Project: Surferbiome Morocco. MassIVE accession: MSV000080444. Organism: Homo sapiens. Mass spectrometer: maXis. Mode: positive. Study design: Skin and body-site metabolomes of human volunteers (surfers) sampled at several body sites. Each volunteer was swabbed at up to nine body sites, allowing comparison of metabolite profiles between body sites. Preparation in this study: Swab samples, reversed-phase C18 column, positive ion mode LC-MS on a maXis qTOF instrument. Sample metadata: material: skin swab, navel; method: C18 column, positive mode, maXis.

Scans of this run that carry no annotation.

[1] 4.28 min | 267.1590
267.156 (100), 251.206 (58), 151.077 (48), 205.127 (48), 251.126 (47), 151.113 (46), 251.161 (42), 231.137 (41), 149.099 (40), 249.153 (40), 259.129 (33), 165.129 (32), 256.098 (32), 143.112 (32), 149.987 (32), 188.077 (32), 99.082 (31), 197.131 (30), 199.098 (30), 233.194 (30), 183.145 (30), 213.141 (30), 221.979 (30), 258.161 (30), 123.116 (29), 139.118 (29), 181.114 (29), 178.128 (29), 189.131 (28), 260.953 (28), 167.107 (28), 117.092 (27), 125.098 (27), 209.118 (27), 214.135 (27), 231.177 (27)

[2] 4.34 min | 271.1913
93.070 (100), 85.065 (98), 95.087 (91), 127.078 (78), 141.090 (76), 153.092 (74), 235.134 (66), 259.078 (66), 190.045 (60), 191.069 (60), 117.073 (57), 250.086 (56), 241.111 (54), 124.124 (52), 258.132 (52), 196.953 (49), 148.125 (49), 152.061 (48), 183.084 (48), 83.052 (47), 91.059 (47), 139.077 (47), 215.134 (47), 105.038 (46), 234.191 (46), 248.000 (45), 130.099 (44), 141.052 (44), 155.074 (44), 252.206 (43), 99.084 (43), 109.069 (43), 190.158 (43), 255.170 (42), 99.044 (41), 155.111 (41)

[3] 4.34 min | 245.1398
245.138 (100), 125.094 (34), 227.133 (34), 97.068 (31), 227.164 (29), 144.053 (28), 236.115 (27), 101.112 (26), 109.107 (25), 156.170 (24), 99.046 (24), 154.048 (23), 188.814 (23), 224.125 (23), 85.029 (22), 211.131 (22), 121.108 (22), 189.115 (22), 139.144 (21), 226.160 (21), 125.056 (21), 157.846 (20), 175.161 (20), 217.142 (20), 179.111 (20), 226.190 (20), 229.144 (20), 229.180 (20), 183.073 (19), 188.137 (19), 99.081 (19), 110.120 (19), 213.159 (19), 230.165 (18), 107.087 (18), 109.069 (18)

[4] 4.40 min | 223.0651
223.065 (100), 207.032 (74), 209.012 (22), 191.001 (20), 207.135 (12), 125.096 (11), 91.054 (11), 210.010 (9), 208.033 (9), 208.055 (8), 95.084 (8), 213.089 (8), 143.104 (8), 111.997 (7), 96.085 (7), 134.096 (7), 212.112 (7), 131.083 (7), 214.115 (7), 129.092 (7), 132.935 (7), 108.081 (6), 123.086 (6), 165.124 (6), 210.088 (6), 218.927 (6), 166.093 (6), 137.065 (6), 187.062 (6), 199.076 (6), 202.100 (6), 206.016 (6), 97.977 (5), 137.095 (5), 207.070 (5), 121.071 (5)

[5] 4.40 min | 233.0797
233.081 (100), 201.095 (10), 115.075 (9), 123.087 (9), 226.241 (9), 185.082 (8), 217.118 (8), 163.112 (8), 159.075 (7), 199.219 (7), 215.168 (7), 217.195 (7), 97.119 (7), 191.085 (7), 221.097 (7), 129.040 (6), 160.991 (6), 217.154 (6), 159.803 (6), 95.086 (6), 169.092 (6), 197.117 (6), 151.148 (6), 165.080 (6), 231.089 (6), 99.096 (5), 209.952 (5), 193.155 (5), 125.096 (5), 219.106 (5), 107.046 (4), 199.169 (4)

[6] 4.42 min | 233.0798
233.080 (100), 202.117 (9), 101.058 (9), 209.066 (8), 210.099 (8), 213.097 (7), 219.112 (7), 184.906 (7), 217.117 (7), 215.165 (7), 203.949 (7), 170.158 (6), 214.103 (6), 220.087 (6), 229.054 (6), 229.963 (6), 175.142 (6), 213.048 (6), 221.076 (6), 217.092 (6), 170.021 (6), 171.036 (5), 188.074 (5), 202.097 (5), 217.148 (5), 189.128 (5), 216.153 (5), 223.094 (5), 214.219 (5), 215.140 (5), 96.015 (5), 141.026 (5), 213.835 (5), 197.193 (4)

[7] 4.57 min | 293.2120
275.200 (100), 135.081 (69), 277.214 (67), 147.115 (41), 151.082 (39), 99.056 (38), 183.078 (38), 134.077 (35), 248.153 (35), 141.097 (34), 109.100 (34), 185.131 (34), 274.210 (33), 127.078 (33), 225.085 (33), 271.128 (33), 184.113 (33), 184.947 (33), 221.038 (33), 95.087 (32), 262.133 (32), 291.195 (32), 193.077 (32), 123.081 (31), 122.101 (31), 253.138 (31), 129.090 (30), 165.088 (30), 221.153 (30), 103.037 (30), 143.090 (29), 155.091 (29), 207.136 (29), 289.160 (29), 194.117 (29), 183.103 (28)

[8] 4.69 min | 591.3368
591.343 (100), 227.132 (87), 362.282 (82), 571.349 (80), 145.102 (77), 589.313 (76), 403.230 (74), 415.223 (74), 171.108 (73), 575.320 (72), 94.071 (66), 141.090 (66), 365.276 (64), 431.231 (64), 571.311 (63), 85.071 (62), 228.131 (62), 347.180 (61), 555.333 (59), 177.166 (56), 188.077 (56), 471.264 (56), 143.090 (55), 588.336 (55), 339.250 (54), 588.416 (54), 265.135 (53), 261.114 (52), 353.236 (51), 428.183 (51), 468.313 (51), 416.249 (49), 573.358 (49), 313.177 (49), 417.227 (49), 94.031 (48)

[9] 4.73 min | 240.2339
240.234 (100), 163.076 (20), 105.034 (7), 183.174 (4), 164.081 (3), 117.092 (2), 95.087 (1), 106.036 (1), 109.102 (1), 123.043 (1), 83.093 (1), 208.116 (1), 233.887 (1), 108.980 (1), 135.941 (1), 143.938 (1), 167.923 (1), 207.041 (1), 232.888 (1), 227.117 (1), 123.085 (1), 156.061 (1), 182.119 (1), 223.117 (1), 226.267 (1), 177.791 (1), 179.071 (1), 222.106 (1), 110.114 (1), 191.179 (1), 86.118 (1), 125.096 (1), 99.098 (1), 165.077 (1), 123.116 (1), 184.849 (1)

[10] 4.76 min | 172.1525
172.153 (100), 109.103 (29), 128.107 (29), 142.125 (27), 114.094 (18), 157.055 (17), 155.109 (16), 119.084 (15), 132.978 (15), 140.109 (14), 129.096 (14), 137.093 (14), 88.075 (14), 150.123 (13), 126.973 (13), 83.053 (13), 170.156 (12), 85.067 (12), 112.959 (12), 129.112 (12), 125.100 (12), 125.991 (11), 154.965 (11), 154.124 (10), 155.168 (10), 123.079 (10), 93.069 (9), 153.124 (9), 138.098 (8), 153.092 (8)

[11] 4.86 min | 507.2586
261.111 (100), 262.114 (19), 489.274 (14), 505.292 (14), 504.256 (13), 109.065 (13), 173.132 (12), 227.162 (11), 249.183 (11), 447.280 (11), 152.117 (11), 489.353 (11), 320.189 (11), 429.265 (11), 493.309 (11), 270.135 (10), 109.102 (10), 213.083 (10), 149.100 (10), 450.249 (10), 205.122 (10), 208.134 (10), 151.115 (9), 245.155 (9), 491.300 (9), 334.154 (9), 487.295 (9), 125.056 (8), 209.122 (8), 475.308 (8), 155.007 (8), 369.148 (8), 472.309 (8), 141.906 (8), 283.172 (8), 319.198 (8)

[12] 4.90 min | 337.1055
337.106 (100), 335.223 (18), 153.129 (10), 335.188 (10), 189.131 (8), 318.208 (8), 125.099 (7), 200.149 (7), 162.972 (7), 187.026 (7), 292.139 (7), 159.115 (7), 184.075 (7), 131.084 (7), 235.151 (6), 107.087 (6), 154.102 (6), 168.146 (6), 290.785 (6), 322.237 (6), 329.136 (6), 257.111 (6), 99.044 (6), 121.097 (6), 144.100 (6), 183.105 (6), 321.189 (6), 145.096 (6), 231.134 (6), 294.208 (6), 171.124 (6), 300.134 (6), 165.100 (5), 253.071 (5), 115.041 (5), 118.084 (5)

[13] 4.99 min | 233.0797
233.080 (100), 129.128 (11), 111.120 (10), 106.039 (9), 193.083 (9), 200.135 (8), 135.117 (8), 176.077 (7), 112.090 (7), 81.072 (7), 125.067 (7), 172.078 (7), 205.078 (7), 186.084 (6), 133.098 (6), 212.086 (6), 93.075 (6), 167.079 (6), 105.036 (6), 189.054 (6), 199.152 (6), 179.113 (5), 197.081 (5), 192.073 (5), 107.069 (5), 120.097 (5), 187.032 (5), 133.073 (5), 231.089 (5), 129.906 (4), 199.132 (4), 215.026 (4), 216.130 (4), 124.120 (4), 160.994 (3), 217.107 (3)

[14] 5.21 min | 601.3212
227.130 (100), 584.311 (69), 123.081 (65), 171.102 (62), 213.122 (51), 111.082 (49), 599.323 (47), 209.124 (47), 599.398 (47), 157.102 (46), 427.237 (45), 365.139 (42), 245.141 (40), 583.311 (37), 598.323 (37), 415.272 (37), 581.344 (36), 265.184 (35), 277.188 (35), 468.281 (35), 565.299 (35), 135.080 (34), 598.378 (33), 168.092 (33), 253.145 (33), 243.198 (32), 205.124 (31), 569.337 (30), 179.105 (30), 599.289 (30), 233.206 (29), 196.111 (28), 213.150 (28), 227.171 (28), 92.985 (28), 599.358 (28)

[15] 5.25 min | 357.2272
357.229 (100), 143.109 (37), 151.113 (37), 337.231 (34), 163.111 (34), 254.246 (30), 339.287 (27), 334.659 (26), 148.084 (24), 94.079 (24), 169.122 (24), 123.082 (23), 108.081 (22), 306.288 (22), 153.092 (22), 339.226 (21), 84.080 (21), 341.230 (21), 167.035 (21), 157.098 (20), 193.118 (20), 217.165 (20), 282.181 (20), 245.134 (20), 259.209 (20), 174.094 (20), 99.086 (19), 161.137 (19), 182.108 (19), 295.198 (19), 155.118 (19), 139.071 (19), 179.075 (18), 184.166 (18), 276.235 (18), 240.164 (18)

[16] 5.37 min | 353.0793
353.078 (100), 279.234 (27), 191.109 (21), 317.214 (20), 144.850 (15), 177.094 (13), 110.109 (13), 145.106 (13), 337.333 (12), 103.075 (12), 193.121 (12), 245.099 (12), 273.193 (12), 317.302 (12), 333.205 (12), 249.187 (11), 334.233 (11), 121.106 (11), 298.224 (11), 335.193 (11), 197.153 (11), 280.214 (11), 81.070 (11), 86.095 (11), 94.079 (11), 237.227 (11), 149.097 (10), 115.953 (10), 187.113 (10), 195.143 (10), 208.147 (10), 219.132 (10), 269.160 (10), 139.111 (10), 335.225 (10), 236.209 (10)

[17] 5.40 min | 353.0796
353.079 (100), 279.232 (22), 189.112 (19), 107.067 (15), 337.236 (15), 218.118 (12), 159.107 (12), 336.261 (12), 139.106 (12), 289.210 (12), 183.180 (11), 328.667 (11), 137.060 (11), 210.142 (11), 212.051 (11), 315.196 (11), 319.157 (10), 319.238 (10), 165.129 (10), 295.160 (10), 351.215 (10), 93.073 (10), 129.078 (10), 101.058 (10), 135.119 (10), 334.206 (10), 195.158 (10), 267.119 (10), 161.135 (10), 263.198 (10), 264.963 (10), 293.217 (10), 198.126 (9), 214.138 (9), 246.218 (9), 106.067 (9)

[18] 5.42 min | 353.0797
353.083 (100), 159.117 (32), 157.050 (29), 275.162 (28), 273.112 (24), 279.240 (24), 293.257 (24), 149.064 (24), 351.183 (23), 329.078 (23), 187.151 (23), 121.101 (22), 258.298 (22), 93.065 (21), 165.127 (21), 181.168 (21), 165.090 (20), 291.229 (20), 81.071 (19), 139.113 (19), 246.877 (19), 293.080 (19), 160.991 (19), 218.151 (19), 101.879 (19), 155.140 (18), 147.120 (18), 339.227 (18), 221.182 (18), 261.220 (18), 273.213 (18), 295.136 (18), 151.187 (17), 155.071 (17), 195.174 (17), 255.182 (17)

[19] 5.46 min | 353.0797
353.079 (100), 319.228 (19), 337.243 (19), 337.275 (18), 95.087 (14), 279.233 (13), 335.218 (13), 315.198 (11), 335.260 (11), 105.032 (11), 336.071 (10), 223.136 (10), 333.205 (10), 111.046 (10), 161.057 (9), 305.245 (9), 125.099 (9), 135.080 (9), 135.115 (9), 256.165 (9), 137.095 (9), 247.171 (8), 343.230 (8), 225.189 (8), 210.982 (8), 208.928 (8), 277.207 (8), 139.112 (8), 351.306 (8), 261.188 (8), 313.187 (8), 351.212 (8), 149.138 (8), 175.134 (8), 180.147 (8), 181.128 (8)

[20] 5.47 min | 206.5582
105.035 (100), 160.992 (54), 197.013 (45), 195.050 (42), 179.003 (22), 149.065 (19), 156.135 (17), 106.038 (16), 170.062 (15), 186.051 (15), 104.050 (14), 189.175 (14), 105.060 (13), 151.111 (13), 198.020 (12), 189.134 (12), 88.885 (11), 117.004 (10), 199.073 (10), 162.012 (10), 161.130 (10), 189.098 (9), 163.160 (8), 113.096 (7), 204.049 (7), 136.830 (6), 170.171 (4)

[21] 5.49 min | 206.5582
105.035 (100), 195.051 (59), 160.991 (48), 197.015 (20), 106.038 (20), 131.956 (17), 196.125 (16), 94.073 (14), 198.014 (14), 199.014 (12), 189.161 (12), 153.053 (11), 179.031 (11), 79.057 (10), 161.997 (10), 189.104 (9), 150.128 (9), 99.984 (8), 162.093 (8), 173.083 (8), 187.143 (7), 96.899 (7), 179.003 (7)

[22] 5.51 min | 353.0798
353.080 (100), 196.133 (25), 173.135 (24), 311.224 (24), 279.232 (23), 151.113 (22), 209.135 (22), 212.158 (21), 351.165 (21), 150.067 (21), 292.233 (21), 230.141 (21), 351.261 (20), 217.124 (20), 180.898 (19), 193.119 (19), 298.115 (19), 351.220 (19), 185.122 (19), 241.141 (19), 343.190 (19), 337.228 (19), 83.052 (18), 103.089 (18), 149.096 (18), 179.023 (18), 279.290 (18), 95.089 (18), 167.079 (18), 333.170 (18), 85.064 (17), 258.061 (17), 209.049 (17), 335.219 (17), 331.199 (17), 151.096 (16)

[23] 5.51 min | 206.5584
195.048 (100), 105.036 (70), 160.992 (60), 197.015 (42), 204.057 (31), 191.000 (30), 157.016 (27), 179.002 (25), 161.029 (25), 176.101 (21), 121.099 (20), 86.911 (18), 127.116 (18), 196.125 (18), 182.973 (17), 109.100 (17), 106.036 (17), 107.083 (16), 171.145 (16), 106.892 (14), 189.199 (14), 107.038 (14), 188.115 (13), 205.018 (12), 180.007 (12), 164.960 (12), 125.991 (11), 195.088 (10), 198.832 (9), 194.980 (8), 192.771 (7)

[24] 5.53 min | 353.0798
353.078 (100), 261.222 (15), 135.120 (11), 121.100 (11), 193.123 (9), 331.199 (9), 123.116 (9), 333.252 (9), 333.203 (9), 335.220 (8), 171.119 (8), 240.053 (8), 335.252 (8), 96.052 (8), 191.140 (8), 192.131 (8), 169.117 (8), 279.237 (8), 305.270 (8), 111.084 (8), 208.176 (8), 253.135 (8), 289.197 (8), 307.186 (8), 317.183 (8), 347.162 (8), 135.082 (7), 257.315 (7), 278.231 (7), 291.233 (7), 119.093 (7), 86.094 (7), 126.003 (7), 246.062 (7), 316.196 (7), 323.080 (7)

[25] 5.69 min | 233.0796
233.081 (100), 109.098 (24), 88.986 (23), 209.126 (22), 205.098 (19), 158.088 (18), 172.968 (14), 156.110 (13), 231.122 (13), 167.104 (13), 145.063 (11), 222.281 (8), 159.152 (2)

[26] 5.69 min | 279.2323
279.231 (100), 149.024 (87), 106.075 (66), 95.049 (59), 93.069 (57), 178.077 (56), 141.128 (55), 261.226 (48), 155.146 (46), 260.195 (45), 195.143 (38), 83.088 (37), 149.131 (36), 202.080 (35), 261.174 (34), 263.237 (34), 196.175 (33), 204.094 (33), 91.056 (32), 201.081 (31), 152.117 (31), 135.124 (30), 149.102 (30), 191.170 (30), 233.142 (30), 183.099 (30), 106.036 (29), 121.104 (29), 81.088 (29), 243.174 (29), 107.928 (28), 160.986 (28), 164.142 (28), 165.073 (28), 107.088 (27), 115.056 (27)

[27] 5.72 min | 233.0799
233.080 (100), 143.111 (11), 215.061 (11), 222.046 (11), 175.092 (11), 222.123 (11), 159.112 (10), 197.137 (9), 218.882 (9), 131.082 (9), 105.070 (8), 123.116 (8), 205.109 (8), 161.936 (8), 105.036 (8), 217.112 (8), 215.137 (7), 101.062 (7), 207.130 (7), 143.076 (7), 171.054 (6), 193.052 (5)

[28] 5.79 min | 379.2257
175.018 (100), 193.027 (85), 379.222 (85), 361.242 (42), 305.153 (34), 239.146 (27), 377.266 (25), 176.015 (24), 249.084 (24), 259.100 (24), 363.285 (23), 143.090 (23), 191.036 (23), 377.298 (22), 125.097 (22), 109.066 (21), 158.096 (21), 174.792 (21), 193.116 (21), 341.251 (21), 199.132 (20), 206.155 (20), 339.220 (20), 174.102 (20), 190.111 (20), 363.226 (20), 106.036 (19), 141.097 (19), 141.168 (19), 153.089 (19), 109.102 (19), 227.126 (19), 364.267 (19), 195.204 (19), 149.072 (19), 283.197 (18)

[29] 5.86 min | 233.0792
233.080 (100), 161.077 (55), 105.050 (43), 93.069 (42), 190.135 (40), 206.081 (40), 215.020 (36), 163.079 (33), 219.150 (33), 150.135 (32), 179.110 (31), 215.110 (30), 101.024 (29), 200.979 (29), 179.233 (10), 201.047 (9), 200.861 (8)

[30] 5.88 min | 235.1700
235.170 (100), 179.110 (14), 219.209 (9), 181.130 (8), 123.039 (8), 179.081 (8), 135.121 (8), 143.104 (7), 219.134 (7), 120.924 (7), 151.813 (6), 101.058 (6), 127.112 (6), 201.131 (6), 192.142 (6), 125.056 (6), 123.081 (6), 179.134 (6), 220.134 (6), 99.085 (6), 145.104 (5), 217.136 (5), 217.197 (5), 81.079 (4), 139.111 (4), 177.091 (4), 180.104 (4), 178.127 (4), 230.762 (4), 221.910 (3)

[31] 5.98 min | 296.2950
296.299 (100), 259.203 (91), 277.219 (89), 121.102 (87), 279.233 (85), 181.125 (81), 151.121 (57), 279.205 (55), 261.267 (45), 155.071 (40), 255.232 (40), 280.269 (39), 101.056 (37), 127.078 (37), 282.050 (37), 151.147 (35), 127.112 (34), 153.126 (34), 181.158 (34), 221.164 (34), 278.219 (34), 161.132 (33), 163.117 (33), 242.198 (33), 256.164 (33), 124.119 (33), 179.004 (33), 185.155 (33), 230.147 (33), 179.113 (32), 207.184 (32), 125.991 (32), 169.153 (32), 85.065 (31), 277.187 (31), 125.097 (31)

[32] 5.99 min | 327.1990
327.199 (100), 91.053 (57), 309.236 (44), 251.200 (36), 81.071 (33), 126.101 (33), 264.242 (33), 168.108 (30), 293.230 (29), 123.995 (29), 164.154 (28), 307.265 (28), 98.983 (27), 127.069 (27), 246.187 (27), 94.896 (27), 293.175 (27), 109.127 (26), 271.221 (26), 171.119 (25), 165.090 (24), 207.173 (24), 155.140 (24), 173.129 (24), 185.023 (24), 133.063 (23), 199.043 (23), 245.224 (23), 147.122 (23), 171.010 (23), 97.107 (22), 216.144 (22), 237.225 (22), 269.219 (22), 100.077 (22), 122.106 (22)

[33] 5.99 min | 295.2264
295.225 (100), 277.218 (72), 279.236 (65), 293.208 (48), 278.224 (39), 259.202 (36), 153.092 (35), 135.120 (35), 93.069 (32), 179.145 (30), 127.119 (28), 99.083 (27), 155.145 (27), 255.232 (26), 248.199 (25), 81.072 (25), 139.109 (25), 199.170 (25), 279.269 (24), 166.048 (23), 231.176 (23), 223.191 (23), 97.064 (22), 125.097 (22), 209.157 (22), 255.196 (22), 189.106 (22), 238.110 (22), 119.088 (21), 140.861 (21), 165.085 (21), 187.154 (21), 231.146 (21), 111.048 (21), 186.156 (21), 231.213 (21)

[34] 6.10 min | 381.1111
381.111 (100), 309.214 (12), 379.236 (12), 175.029 (11), 97.066 (11), 133.121 (11), 165.083 (9), 168.152 (9), 240.078 (9), 287.229 (9), 101.022 (9), 184.077 (9), 209.161 (9), 190.127 (9), 107.087 (8), 189.166 (8), 209.181 (8), 347.256 (8), 123.083 (8), 219.124 (8), 199.202 (8), 205.126 (8), 149.094 (8), 148.847 (8), 185.136 (8), 362.244 (8), 245.165 (8), 163.150 (7), 170.088 (7), 277.227 (7), 229.105 (7), 244.182 (7), 254.123 (7), 297.206 (7), 337.169 (7), 379.157 (7)

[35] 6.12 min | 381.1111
381.110 (100), 242.158 (10), 151.148 (9), 152.073 (9), 189.032 (8), 379.323 (8), 84.091 (8), 165.129 (8), 189.131 (8), 278.768 (8), 139.144 (8), 347.268 (8), 365.315 (8), 175.132 (7), 209.152 (7), 149.127 (7), 267.214 (7), 379.246 (7), 335.186 (7), 127.042 (7), 342.222 (7), 95.084 (7), 267.116 (7), 178.157 (7), 321.242 (7), 207.101 (6), 167.143 (6), 319.193 (6), 121.067 (6), 227.186 (6), 322.305 (6), 323.155 (6), 221.115 (6), 335.259 (6), 361.794 (6), 151.113 (6)

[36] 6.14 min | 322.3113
322.311 (100), 97.102 (24), 245.225 (23), 137.097 (21), 320.231 (21), 281.248 (19), 111.118 (18), 263.238 (17), 189.175 (15), 121.106 (15), 266.243 (14), 178.093 (14), 320.274 (14), 169.121 (14), 139.151 (14), 155.108 (14), 219.792 (14), 109.100 (13), 265.809 (13), 305.212 (13), 111.082 (13), 133.107 (13), 207.265 (13), 179.108 (13), 109.067 (12), 137.002 (12), 247.180 (12), 277.214 (12), 305.239 (12), 224.095 (12), 124.131 (12), 161.160 (12), 167.109 (12), 225.189 (12), 149.135 (11), 264.181 (11)

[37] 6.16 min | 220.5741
105.036 (100), 197.015 (31), 163.081 (27), 160.995 (25), 209.064 (25), 179.000 (22), 106.038 (18), 215.058 (12), 161.102 (11), 193.016 (11), 210.082 (11), 121.097 (11), 203.177 (10), 90.903 (10), 119.089 (10), 127.114 (10), 164.078 (10), 179.089 (10), 215.027 (10), 182.199 (9), 128.963 (9), 163.103 (9), 218.075 (8), 145.102 (8), 168.960 (8), 188.134 (8), 216.029 (8), 99.080 (8), 164.994 (8), 193.951 (7), 129.121 (7)

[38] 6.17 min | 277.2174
277.220 (100), 233.140 (82), 179.146 (72), 109.101 (67), 105.074 (54), 273.133 (40), 190.163 (35), 155.086 (33), 111.046 (33), 117.069 (33), 123.123 (33), 213.156 (32), 97.052 (30), 113.096 (30), 249.222 (30), 255.135 (30), 203.175 (29), 166.137 (29), 191.187 (29), 244.158 (29), 261.179 (29), 217.256 (28), 129.051 (28), 123.046 (27), 207.136 (27), 197.154 (27), 211.065 (27), 218.106 (26), 185.123 (26), 137.132 (25), 171.104 (25), 205.096 (25), 259.206 (25), 115.054 (25), 146.104 (25), 223.171 (25)

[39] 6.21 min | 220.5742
105.034 (100), 209.066 (56), 197.015 (41), 215.025 (32), 160.995 (31), 105.056 (23), 209.031 (21), 121.078 (20), 191.022 (19), 163.104 (19), 200.185 (18), 95.086 (17), 148.077 (17), 161.095 (16), 164.078 (15), 169.104 (15), 161.183 (14), 163.075 (14), 173.049 (14), 190.015 (14), 217.112 (14), 198.023 (12), 165.175 (12), 218.070 (12), 179.006 (7), 180.793 (7), 106.034 (5), 189.938 (4), 179.220 (4)

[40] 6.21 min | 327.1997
185.026 (100), 327.198 (62), 141.129 (38), 309.241 (33), 325.243 (32), 308.191 (31), 267.191 (31), 199.045 (28), 220.220 (26), 307.183 (25), 281.253 (25), 169.035 (24), 325.270 (23), 119.084 (23), 74.977 (22), 293.261 (22), 120.078 (22), 241.101 (22), 163.076 (22), 231.068 (21), 151.113 (20), 306.149 (20), 309.300 (20), 239.197 (20), 265.187 (20), 307.227 (20), 171.106 (19), 185.052 (19), 213.075 (19), 308.271 (19), 133.109 (19), 93.069 (19), 105.073 (19), 99.107 (18), 197.156 (18), 212.150 (18)
